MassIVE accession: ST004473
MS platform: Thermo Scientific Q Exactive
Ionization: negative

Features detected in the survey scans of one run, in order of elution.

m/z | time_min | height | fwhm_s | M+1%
328.149 | 2.66 | 6.0e5 | 6 | -
274.138 | 2.66 | 5.8e5 | 8 | -
395.244 | 2.66 | 5.1e5 | 3 | -
284.159 | 2.66 | 4.9e5 | 3 | -
145.050 | 2.66 | 4.4e5 | 5 | -
491.359 | 2.66 | 9.6e5 | 5 | -
271.626 | 2.66 | 7.3e5 | 6 | -
369.265 | 2.67 | 6.6e5 | 7 | -
149.010 | 2.67 | 4.9e5 | 2 | -
197.118 | 2.67 | 8.1e5 | 10 | -
203.056 | 2.67 | 6.4e5 | 6 | -
142.917 | 2.67 | 4.4e5 | 2 | -
363.167 | 2.68 | 1.4e6 | 11 | -
345.228 | 2.68 | 1.2e6 | 9 | -
195.066 | 2.68 | 1.0e6 | 6 | -
290.133 | 2.68 | 5.8e5 | 6 | -
288.117 | 2.68 | 5.2e5 | 3 | -
228.096 | 2.68 | 4.0e5 | 3 | -
216.096 | 2.68 | 1.4e6 | 6 | -
183.066 | 2.68 | 1.4e6 | 8 | -
389.220 | 2.68 | 1.2e6 | 2 | -
391.162 | 2.68 | 1.1e6 | 5 | -
349.151 | 2.68 | 1.0e6 | 4 | -
361.224 | 2.68 | 1.0e6 | 9 | -
203.093 | 2.68 | 1.0e6 | 6 | -
477.271 | 2.68 | 1.0e6 | 6 | -
389.147 | 2.68 | 9.5e5 | 6 | -
141.092 | 2.68 | 9.0e5 | 6 | -
378.141 | 2.68 | 8.2e5 | 4 | -
345.119 | 2.68 | 7.4e5 | 13 | -
166.040 | 2.68 | 7.2e5 | 4 | -
401.146 | 2.68 | 6.9e5 | 7 | -
123.082 | 2.68 | 6.8e5 | 7 | -
186.085 | 2.68 | 6.8e5 | 4 | -
97.030 | 2.68 | 6.1e5 | 7 | -
449.203 | 2.68 | 5.8e5 | 3 | -
287.223 | 2.68 | 5.8e5 | 5 | -
886.554 | 2.68 | 5.7e5 | 2 | -
417.592 | 2.68 | 5.7e5 | 2 | -
923.505 | 2.68 | 4.8e5 | 3 | -
226.061 | 2.68 | 4.6e5 | 3 | -
475.292 | 2.68 | 4.6e5 | 2 | -
445.174 | 2.68 | 4.4e5 | 2 | -
445.210 | 2.69 | 1.5e6 | 6 | -
479.375 | 2.69 | 1.4e6 | 4 | 37
158.061 | 2.69 | 1.4e6 | 8 | -
241.039 | 2.69 | 1.3e6 | 4 | -
461.251 | 2.69 | 1.2e6 | 4 | 68
171.066 | 2.69 | 1.2e6 | 7 | -
199.061 | 2.69 | 1.2e6 | 8 | -
417.251 | 2.69 | 9.9e5 | 6 | -
503.251 | 2.69 | 7.7e5 | 13 | -
113.025 | 2.69 | 7.5e5 | 8 | -
333.192 | 2.69 | 6.6e5 | 6 | -
157.087 | 2.69 | 6.1e5 | 7 | -
217.108 | 2.69 | 5.6e5 | 10 | -
121.066 | 2.69 | 5.5e5 | 2 | -
505.266 | 2.69 | 5.0e5 | 2 | -
355.249 | 2.69 | 4.7e5 | 6 | -
342.164 | 2.69 | 4.2e5 | 2 | -
330.128 | 2.69 | 3.9e5 | 2 | -
285.098 | 2.69 | 1.6e6 | 13 | -
143.071 | 2.69 | 1.4e6 | 54 | -
245.140 | 2.69 | 8.8e5 | 9 | -
141.056 | 2.69 | 7.2e5 | 8 | -
333.207 | 2.69 | 7.1e5 | 4 | -
857.518 | 2.69 | 6.2e5 | 3 | -
109.030 | 2.69 | 4.7e5 | 2 | -
143.035 | 2.69 | 4.2e5 | 5 | -
139.077 | 2.70 | 1.6e6 | 8 | -
347.208 | 2.70 | 1.4e6 | 9 | -
195.103 | 2.70 | 1.3e6 | 8 | -
111.045 | 2.70 | 1.2e6 | 10 | -
167.071 | 2.70 | 1.1e6 | 10 | -
885.550 | 2.70 | 1.1e6 | 4 | -
359.245 | 2.70 | 8.8e5 | 10 | -
305.125 | 2.70 | 7.1e5 | 3 | -
151.040 | 2.70 | 6.7e5 | 7 | -
433.245 | 2.70 | 6.5e5 | 6 | -
95.050 | 2.70 | 6.4e5 | 6 | -
411.204 | 2.70 | 6.4e5 | 6 | -
320.099 | 2.70 | 6.1e5 | 2 | -
334.115 | 2.70 | 5.8e5 | 3 | -
391.198 | 2.70 | 4.7e5 | 4 | -
402.186 | 2.70 | 4.5e5 | 2 | -
217.072 | 2.70 | 1.5e6 | 4 | -
377.183 | 2.70 | 1.4e6 | 6 | -
137.061 | 2.70 | 1.3e6 | 9 | -
329.234 | 2.70 | 1.1e6 | 7 | -
187.061 | 2.70 | 9.4e5 | 14 | -
139.040 | 2.70 | 8.3e5 | 8 | -
155.108 | 2.70 | 6.7e5 | 6 | -
291.145 | 2.70 | 5.5e5 | 2 | -
231.124 | 2.70 | 4.3e5 | 3 | -
127.040 | 2.71 | 1.6e6 | 9 | -
136.892 | 2.71 | 1.3e6 | 2 | -
247.119 | 2.71 | 8.5e5 | 5 | -
275.150 | 2.71 | 6.4e5 | 5 | -
146.025 | 2.71 | 6.2e5 | 3 | -
261.135 | 2.72 | 1.1e6 | 7 | -
